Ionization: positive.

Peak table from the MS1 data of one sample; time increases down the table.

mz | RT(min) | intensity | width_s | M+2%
526.538 | 17.62 | 7.2e1 | 4 | -
605.912 | 17.62 | 3.8e1 | 7 | -
498.508 | 17.62 | 3.8e1 | 6 | -
447.899 | 17.62 | 2.2e1 | 6 | -
802.790 | 17.63 | 6.4e1 | 12 | -
585.510 | 17.63 | 4.5e1 | 11 | -
533.472 | 17.63 | 3.9e1 | 4 | -
518.467 | 17.63 | 3.6e1 | 5 | -
535.503 | 17.63 | 3.3e1 | 3 | -
741.876 | 17.64 | 5.1e1 | 10 | -
870.781 | 17.64 | 5.1e1 | 14 | -
938.762 | 17.64 | 4.9e1 | 14 | -
598.620 | 17.64 | 3.5e1 | 5 | -
1178.784 | 17.65 | 7.1e1 | 9 | -
704.692 | 17.65 | 6.0e1 | 3 | -
469.926 | 17.65 | 6.0e1 | 7 | -
1246.743 | 17.65 | 5.6e1 | 5 | -
663.651 | 17.65 | 4.6e1 | 2 | -
728.691 | 17.65 | 3.7e1 | 4 | -
1278.697 | 17.65 | 2.7e1 | 10 | -
734.781 | 17.66 | 6.5e1 | 10 | -
809.856 | 17.66 | 5.2e1 | 9 | -
677.672 | 17.66 | 5.1e1 | 6 | -
1314.767 | 17.66 | 4.9e1 | 9 | -
682.628 | 17.66 | 4.6e1 | 5 | -
666.825 | 17.66 | 4.3e1 | 5 | -
1074.744 | 17.66 | 4.2e1 | 4 | -
945.844 | 17.66 | 3.7e1 | 3 | -
1382.735 | 17.66 | 3.6e1 | 3 | -
687.671 | 17.66 | 3.3e1 | 4 | -
787.839 | 17.66 | 2.2e1 | 3 | -
923.793 | 17.66 | 2.0e1 | 9 | -
688.673 | 17.67 | 6.5e1 | 4 | -
635.635 | 17.67 | 6.3e1 | 4 | -
520.483 | 17.67 | 5.3e1 | 8 | -
572.512 | 17.67 | 4.4e1 | 4 | -
1013.812 | 17.67 | 3.9e1 | 6 | -
1058.770 | 17.67 | 2.6e1 | 4 | -
940.819 | 17.67 | 2.2e1 | 7 | -
1236.736 | 17.67 | 1.8e1 | 3 | -
510.496 | 17.67 | 5.9e1 | 7 | -
716.692 | 17.67 | 4.6e1 | 4 | -
103.956 | 17.67 | 3.6e1 | 7 | -
872.811 | 17.67 | 2.2e1 | 5 | -
1144.757 | 17.67 | 2.0e1 | 5 | -
1654.692 | 17.67 | 1.4e1 | 5 | -
946.833 | 17.67 | 1.4e1 | 4 | -
628.565 | 17.68 | 6.9e1 | 4 | -
401.940 | 17.68 | 5.1e1 | 14 | -
570.583 | 17.68 | 4.6e1 | 8 | -
653.684 | 17.68 | 3.3e1 | 3 | -
1450.728 | 17.68 | 3.0e1 | 4 | -
598.834 | 17.68 | 2.3e1 | 4 | -
568.891 | 17.68 | 1.7e1 | 6 | -
605.899 | 17.69 | 4.9e1 | 16 | -
559.491 | 17.69 | 4.8e1 | 7 | -
547.503 | 17.69 | 4.1e1 | 4 | -
786.807 | 17.69 | 3.2e1 | 6 | -
740.685 | 17.69 | 2.8e1 | 7 | -
1414.679 | 17.69 | 2.2e1 | 5 | -
363.930 | 17.69 | 1.8e1 | 6 | -
1586.687 | 17.69 | 1.6e1 | 7 | -
718.715 | 17.70 | 5.5e1 | 6 | -
673.887 | 17.70 | 4.9e1 | 9 | -
556.580 | 17.70 | 4.6e1 | 5 | -
482.472 | 17.70 | 4.5e1 | 12 | -
537.910 | 17.70 | 4.4e1 | 10 | -
1217.786 | 17.70 | 3.5e1 | 5 | -
717.670 | 17.70 | 3.3e1 | 4 | -
735.763 | 17.70 | 2.8e1 | 7 | -
1149.806 | 17.70 | 2.7e1 | 8 | -
766.707 | 17.70 | 2.2e1 | 4 | -
855.823 | 17.70 | 2.1e1 | 4 | -
740.837 | 17.70 | 2.0e1 | 6 | -
1212.754 | 17.70 | 1.7e1 | 4 | -
684.641 | 17.71 | 5.7e1 | 9 | -
511.508 | 17.71 | 3.0e1 | 5 | -
517.449 | 17.71 | 2.7e1 | 7 | -
1450.699 | 17.71 | 2.3e1 | 3 | -
422.347 | 17.71 | 1.8e1 | 5 | -
149.938 | 17.71 | 1.4e1 | 5 | -
614.563 | 17.72 | 6.6e1 | 9 | -
551.522 | 17.72 | 6.5e1 | 7 | -
945.828 | 17.72 | 4.1e1 | 6 | -
527.425 | 17.72 | 2.3e1 | 7 | -
649.641 | 17.72 | 6.4e1 | 6 | -
549.510 | 17.72 | 5.4e1 | 5 | -
659.612 | 17.72 | 4.9e1 | 5 | -
669.608 | 17.72 | 3.9e1 | 9 | -
510.504 | 17.73 | 6.5e1 | 6 | -
617.578 | 17.73 | 6.4e1 | 10 | -
522.504 | 17.73 | 6.3e1 | 12 | -
586.532 | 17.73 | 5.1e1 | 5 | -
710.657 | 17.73 | 4.7e1 | 4 | -
421.340 | 17.73 | 3.9e1 | 4 | -
839.836 | 17.73 | 2.6e1 | 4 | -
725.667 | 17.73 | 2.4e1 | 5 | -
407.336 | 17.73 | 1.8e1 | 5 | -
627.566 | 17.74 | 5.6e1 | 5 | -
506.473 | 17.74 | 4.7e1 | 4 | -
541.555 | 17.74 | 4.5e1 | 5 | -
657.604 | 17.74 | 3.9e1 | 5 | -
338.345 | 17.74 | 2.5e1 | 7 | -
796.769 | 17.74 | 2.1e1 | 4 | -
393.306 | 17.74 | 1.9e1 | 3 | -
477.415 | 17.74 | 1.6e1 | 5 | -
661.630 | 17.75 | 6.4e1 | 7 | -
551.531 | 17.75 | 6.3e1 | 9 | -
587.525 | 17.75 | 5.8e1 | 6 | -
643.584 | 17.75 | 5.6e1 | 8 | -
684.629 | 17.75 | 5.3e1 | 7 | -
539.524 | 17.75 | 5.2e1 | 6 | -
671.616 | 17.75 | 4.9e1 | 9 | -
599.521 | 17.75 | 4.7e1 | 5 | -
498.499 | 17.75 | 4.6e1 | 6 | -
675.651 | 17.75 | 4.3e1 | 7 | -
537.903 | 17.75 | 3.7e1 | 4 | -
544.481 | 17.75 | 3.6e1 | 8 | -
645.602 | 17.76 | 6.5e1 | 15 | -
642.591 | 17.76 | 6.4e1 | 9 | -
549.520 | 17.76 | 5.9e1 | 5 | -
535.495 | 17.76 | 5.9e1 | 8 | -
734.769 | 17.76 | 5.5e1 | 4 | -
496.484 | 17.76 | 5.0e1 | 10 | -
525.521 | 17.76 | 4.3e1 | 13 | -
528.542 | 17.76 | 4.2e1 | 5 | -
1006.739 | 17.76 | 2.8e1 | 4 | -
597.506 | 17.76 | 2.6e1 | 3 | -
1013.834 | 17.76 | 2.6e1 | 4 | -
591.560 | 17.77 | 7.1e1 | 7 | -
623.624 | 17.77 | 7.0e1 | 5 | -
686.657 | 17.77 | 6.6e1 | 6 | -
539.535 | 17.77 | 5.8e1 | 11 | -
716.706 | 17.77 | 4.9e1 | 5 | -
736.703 | 17.77 | 3.9e1 | 3 | -
480.447 | 17.77 | 3.4e1 | 2 | -
507.467 | 17.77 | 2.6e1 | 4 | -
557.595 | 17.77 | 1.6e1 | 3 | -
656.619 | 17.78 | 6.2e1 | 3 | -
561.510 | 17.78 | 6.0e1 | 6 | -
600.542 | 17.78 | 5.6e1 | 3 | -
520.481 | 17.78 | 5.2e1 | 6 | -
532.480 | 17.78 | 4.7e1 | 4 | -
509.483 | 17.78 | 3.4e1 | 12 | -
466.418 | 17.78 | 3.0e1 | 5 | -
571.593 | 17.78 | 2.6e1 | 4 | -
583.484 | 17.78 | 2.3e1 | 4 | -
145.989 | 17.78 | 1.5e1 | 4 | -
650.858 | 17.78 | 1.3e1 | 3 | -
609.613 | 17.78 | 6.9e1 | 8 | -
575.524 | 17.78 | 6.6e1 | 3 | -
714.679 | 17.78 | 4.4e1 | 4 | -
696.655 | 17.78 | 4.1e1 | 6 | -
483.473 | 17.78 | 2.3e1 | 4 | -
535.504 | 17.79 | 5.9e1 | 5 | -
682.640 | 17.79 | 4.6e1 | 3 | -
698.657 | 17.79 | 3.8e1 | 2 | -
103.507 | 17.82 | 6.8e1 | 2 | -
117.963 | 17.82 | 5.9e1 | 4 | -
104.508 | 17.82 | 4.3e1 | 2 | -
101.509 | 17.82 | 4.1e1 | 3 | -
137.965 | 17.83 | 6.2e1 | 4 | -
139.927 | 17.83 | 4.9e1 | 3 | -
479.711 | 17.83 | 2.6e1 | 2 | -
126.967 | 17.84 | 6.9e1 | 5 | -
420.793 | 17.84 | 6.4e1 | 3 | -
358.811 | 17.85 | 5.0e1 | 6 | -
328.892 | 17.86 | 4.0e1 | 5 | -
163.990 | 17.86 | 4.0e1 | 6 | -
490.809 | 17.86 | 3.3e1 | 2 | -
254.917 | 17.87 | 5.2e1 | 6 | -
328.886 | 17.87 | 4.2e1 | 4 | -
131.975 | 17.87 | 1.9e1 | 3 | -
190.972 | 17.87 | 1.8e1 | 3 | -
422.790 | 17.87 | 1.6e1 | 7 | -
274.867 | 17.88 | 5.8e1 | 5 | -
163.995 | 17.88 | 3.2e1 | 5 | -
426.770 | 17.88 | 2.0e1 | 3 | -
160.966 | 17.88 | 1.7e1 | 3 | -
133.927 | 17.89 | 6.9e1 | 5 | -
294.864 | 17.89 | 5.4e1 | 5 | -
253.901 | 17.89 | 3.1e1 | 4 | -
560.662 | 17.89 | 1.1e1 | 7 | -
133.929 | 17.89 | 6.9e1 | 3 | -
176.936 | 17.89 | 2.3e1 | 3 | -
138.966 | 17.89 | 1.4e1 | 4 | -
438.782 | 17.89 | 1.1e1 | 5 | -
201.977 | 17.90 | 4.5e1 | 4 | -
112.960 | 17.91 | 6.9e1 | 12 | -
149.952 | 17.91 | 6.7e1 | 6 | -
114.971 | 17.91 | 5.9e1 | 6 | -
110.520 | 17.91 | 5.1e1 | 14 | -
109.021 | 17.91 | 2.3e1 | 9 | -
117.939 | 17.92 | 3.8e1 | 7 | -
262.863 | 17.92 | 3.6e1 | 4 | -
363.785 | 17.92 | 3.2e1 | 9 | -
263.864 | 17.92 | 2.9e1 | 12 | -
148.469 | 17.92 | 1.6e1 | 10 | -
363.792 | 17.93 | 3.5e1 | 4 | -
155.988 | 17.93 | 3.3e1 | 9 | -
256.893 | 17.93 | 3.1e1 | 3 | -
295.875 | 17.93 | 3.1e1 | 2 | -
318.796 | 17.93 | 2.5e1 | 2 | -
136.460 | 17.93 | 2.2e1 | 7 | -
178.990 | 17.93 | 1.7e1 | 5 | -
146.977 | 17.94 | 3.4e1 | 7 | -
122.966 | 17.94 | 1.3e1 | 6 | -
572.688 | 17.94 | 1.9e1 | 5 | -
127.455 | 17.94 | 1.8e1 | 13 | -
144.985 | 17.95 | 6.2e1 | 10 | -
163.991 | 17.95 | 2.4e1 | 5 | -
414.750 | 17.96 | 6.2e1 | 4 | -
310.849 | 17.96 | 6.2e1 | 14 | -
133.972 | 17.96 | 2.6e1 | 9 | -
456.765 | 17.96 | 1.8e1 | 3 | -
145.981 | 17.96 | 1.6e1 | 4 | -
185.960 | 17.97 | 6.6e1 | 6 | -
338.844 | 17.97 | 6.5e1 | 14 | -
156.975 | 17.97 | 4.7e1 | 4 | -
309.841 | 17.97 | 3.3e1 | 4 | -
195.920 | 17.97 | 2.5e1 | 8 | -
187.963 | 17.97 | 1.9e1 | 6 | -
431.768 | 17.97 | 1.6e1 | 3 | -
562.665 | 17.97 | 1.6e1 | 5 | -
332.876 | 17.97 | 1.3e1 | 4 | -
325.339 | 17.97 | 1.2e1 | 3 | -
503.744 | 17.98 | 3.0e1 | 3 | -
500.766 | 17.98 | 2.1e1 | 9 | -
461.746 | 17.98 | 1.7e1 | 5 | -
386.831 | 17.99 | 5.9e1 | 8 | -
103.955 | 17.99 | 1.7e1 | 10 | -
153.984 | 18.00 | 1.5e1 | 4 | -
720.580 | 18.00 | 1.3e1 | 3 | -
105.958 | 18.00 | 1.3e1 | 4 | -
608.644 | 18.00 | 1.1e1 | 4 | -
414.743 | 18.00 | 6.4e1 | 11 | -
249.389 | 18.00 | 2.7e1 | 4 | -
152.997 | 18.00 | 2.3e1 | 3 | -
134.475 | 18.00 | 2.2e1 | 11 | -
136.465 | 18.00 | 1.9e1 | 4 | -
484.800 | 18.00 | 1.6e1 | 2 | -
405.804 | 18.00 | 1.5e1 | 5 | -
104.955 | 18.00 | 1.1e1 | 5 | -
583.702 | 18.00 | 1.0e1 | 5 | -
439.776 | 18.01 | 2.2e1 | 4 | -
125.965 | 18.01 | 1.9e1 | 8 | -
575.691 | 18.01 | 1.3e1 | 5 | -
191.925 | 18.02 | 1.7e1 | 5 | -
211.930 | 18.02 | 1.4e1 | 4 | -
165.448 | 18.03 | 6.8e1 | 17 | -
160.965 | 18.03 | 1.8e1 | 3 | -
498.717 | 18.03 | 1.8e1 | 4 | -
308.855 | 18.03 | 1.5e1 | 5 | -
194.919 | 18.03 | 1.4e1 | 3 | -
291.868 | 18.03 | 1.3e1 | 4 | -
429.760 | 18.03 | 1.0e1 | 4 | -
293.849 | 18.04 | 7.0e1 | 7 | -
223.912 | 18.04 | 4.3e1 | 9 | -
125.471 | 18.04 | 2.5e1 | 10 | -
109.023 | 18.04 | 1.5e1 | 3 | -
410.772 | 18.05 | 4.4e1 | 7 | -
184.972 | 18.05 | 2.5e1 | 5 | -
276.895 | 18.05 | 2.3e1 | 8 | -
173.950 | 18.05 | 1.9e1 | 10 | -
127.970 | 18.05 | 1.5e1 | 5 | -
241.394 | 18.06 | 1.5e1 | 4 | -
115.968 | 18.07 | 5.2e1 | 6 | -
244.868 | 18.07 | 2.1e1 | 4 | -
453.782 | 18.07 | 2.0e1 | 4 | -
153.942 | 18.07 | 1.9e1 | 4 | -
145.930 | 18.08 | 3.6e1 | 5 | -
311.848 | 18.08 | 2.4e1 | 3 | -
436.237 | 18.08 | 1.1e1 | 5 | -
277.860 | 18.09 | 1.4e1 | 6 | -
217.861 | 18.09 | 1.4e1 | 5 | -
652.624 | 18.09 | 1.4e1 | 4 | -
293.844 | 18.10 | 6.7e1 | 11 | -
117.938 | 18.10 | 2.7e1 | 3 | -
140.954 | 18.10 | 2.7e1 | 9 | -
169.978 | 18.10 | 2.1e1 | 6 | -
140.999 | 18.10 | 1.5e1 | 3 | -
137.965 | 18.10 | 1.1e1 | 6 | -
414.751 | 18.11 | 4.8e1 | 6 | -
156.966 | 18.11 | 2.3e1 | 6 | -
223.907 | 18.11 | 2.0e1 | 5 | -
398.743 | 18.11 | 1.1e1 | 5 | -
148.472 | 18.11 | 1.0e1 | 4 | -
306.886 | 18.11 | 1.8e1 | 5 | -
332.880 | 18.11 | 1.2e1 | 5 | -
108.961 | 18.12 | 1.0e1 | 9 | -
143.960 | 18.13 | 4.4e1 | 37 | -
275.889 | 18.13 | 3.1e1 | 5 | -
303.888 | 18.13 | 2.7e1 | 6 | -
100.509 | 18.13 | 2.6e1 | 13 | -
247.870 | 18.14 | 1.6e1 | 5 | -
133.970 | 18.14 | 1.5e1 | 4 | -
151.948 | 18.15 | 1.4e1 | 5 | -
145.935 | 18.17 | 4.1e1 | 7 | -
131.971 | 18.17 | 2.3e1 | 3 | -
185.960 | 18.17 | 1.6e1 | 5 | -
309.844 | 18.17 | 1.5e1 | 6 | -
363.792 | 18.18 | 3.0e1 | 11 | -
131.927 | 18.18 | 2.1e1 | 8 | -
126.967 | 18.18 | 1.6e1 | 4 | -
100.017 | 18.19 | 1.3e1 | 3 | -
234.952 | 18.21 | 4.9e1 | 4 | -
105.955 | 18.21 | 1.2e1 | 5 | -
291.860 | 18.22 | 1.5e1 | 4 | -
144.984 | 18.22 | 1.4e1 | 4 | -
142.963 | 18.22 | 6.0e1 | 10 | -
139.966 | 18.24 | 4.9e1 | 10 | -
303.891 | 18.24 | 1.8e1 | 4 | -
159.969 | 18.26 | 5.4e1 | 15 | -
241.884 | 18.27 | 2.1e1 | 5 | -
156.970 | 18.27 | 1.6e1 | 8 | -
275.901 | 18.27 | 1.5e1 | 4 | -
276.898 | 18.27 | 2.2e1 | 3 | -
165.446 | 18.27 | 2.0e1 | 4 | -
135.950 | 18.27 | 1.7e1 | 3 | -
414.745 | 18.28 | 2.7e1 | 4 | -
112.963 | 18.30 | 2.1e1 | 3 | -
235.869 | 18.30 | 1.0e1 | 3 | -
246.867 | 18.31 | 6.7e1 | 5 | -
145.931 | 18.31 | 4.1e1 | 3 | -
100.933 | 18.33 | 1.3e1 | 3 | -
107.949 | 18.33 | 1.3e1 | 3 | -
193.921 | 18.34 | 6.1e1 | 8 | -
263.863 | 18.36 | 3.0e1 | 5 | -
110.016 | 18.36 | 1.4e1 | 4 | -
118.941 | 18.39 | 2.9e1 | 4 | -
259.883 | 18.39 | 1.5e1 | 5 | -
112.956 | 18.39 | 1.4e1 | 4 | -
235.880 | 18.39 | 1.1e1 | 5 | -
142.963 | 18.40 | 4.1e1 | 15 | -
146.938 | 18.40 | 1.5e1 | 5 | -
100.930 | 18.42 | 1.3e1 | 5 | -
100.508 | 18.42 | 1.1e1 | 10 | -
135.946 | 18.44 | 2.3e1 | 11 | -
115.964 | 18.44 | 1.5e1 | 6 | -
128.953 | 18.44 | 6.6e1 | 21 | -
111.971 | 18.47 | 2.1e1 | 5 | -
107.951 | 18.47 | 1.8e1 | 4 | -
154.961 | 18.47 | 1.5e1 | 2 | -
415.762 | 18.47 | 1.1e1 | 3 | -
117.938 | 18.48 | 3.8e1 | 9 | -
163.946 | 18.50 | 1.6e1 | 5 | -
118.944 | 18.51 | 5.6e1 | 14 | -
117.935 | 18.52 | 3.9e1 | 20 | -
193.924 | 18.52 | 3.6e1 | 4 | -
246.864 | 18.52 | 3.0e1 | 6 | -
146.944 | 18.53 | 1.7e1 | 6 | -
159.970 | 18.55 | 3.2e1 | 8 | -
408.784 | 18.55 | 1.8e1 | 9 | -
263.866 | 18.57 | 2.6e1 | 7 | -
259.881 | 18.58 | 1.0e1 | 5 | -
186.957 | 18.59 | 4.6e1 | 25 | -
139.963 | 18.62 | 2.7e1 | 4 | -
234.947 | 18.62 | 1.0e1 | 3 | -
263.871 | 18.64 | 1.8e1 | 4 | -
135.945 | 18.65 | 3.8e1 | 14 | -
145.929 | 18.65 | 3.9e1 | 5 | -
135.948 | 18.65 | 3.0e1 | 8 | -
100.934 | 18.65 | 1.9e1 | 9 | -
146.934 | 18.66 | 2.0e1 | 5 | -
217.863 | 18.66 | 1.0e1 | 7 | -
114.074 | 18.66 | 1.0e1 | 5 | -
145.933 | 18.67 | 4.1e1 | 10 | -
139.966 | 18.68 | 2.7e1 | 3 | -
114.968 | 18.71 | 2.3e1 | 12 | -
143.962 | 18.73 | 3.5e1 | 9 | -
146.938 | 18.73 | 2.3e1 | 11 | -
139.966 | 18.74 | 2.7e1 | 9 | -
263.867 | 18.74 | 1.7e1 | 4 | -
118.943 | 18.75 | 7.1e1 | 30 | -
186.963 | 18.76 | 3.0e1 | 5 | -
258.887 | 18.76 | 2.8e1 | 3 | -
143.958 | 18.79 | 3.2e1 | 12 | -
163.097 | 18.79 | 1.1e1 | 4 | -
100.932 | 18.81 | 1.8e1 | 5 | -
135.949 | 18.82 | 3.1e1 | 3 | -
262.859 | 18.84 | 1.2e1 | 5 | -
135.944 | 18.87 | 3.0e1 | 4 | -
163.945 | 18.87 | 2.3e1 | 6 | -
100.932 | 18.87 | 1.9e1 | 3 | -
117.933 | 18.89 | 4.6e1 | 6 | -
128.951 | 18.90 | 4.1e1 | 8 | -
114.967 | 18.91 | 1.9e1 | 5 | -
193.924 | 18.92 | 1.1e1 | 4 | -
145.934 | 18.95 | 5.0e1 | 14 | -
186.954 | 18.95 | 3.0e1 | 9 | -
159.971 | 18.96 | 1.7e1 | 3 | -
163.940 | 18.98 | 1.8e1 | 10 | -
408.780 | 18.98 | 1.4e1 | 6 | -
130.968 | 18.99 | 4.3e1 | 16 | -
135.944 | 19.02 | 3.8e1 | 5 | -
117.937 | 19.04 | 4.5e1 | 14 | -
100.931 | 19.04 | 1.6e1 | 2 | -
158.960 | 19.05 | 6.9e1 | 16 | -
143.957 | 19.05 | 3.8e1 | 4 | -
135.948 | 19.06 | 3.8e1 | 4 | -
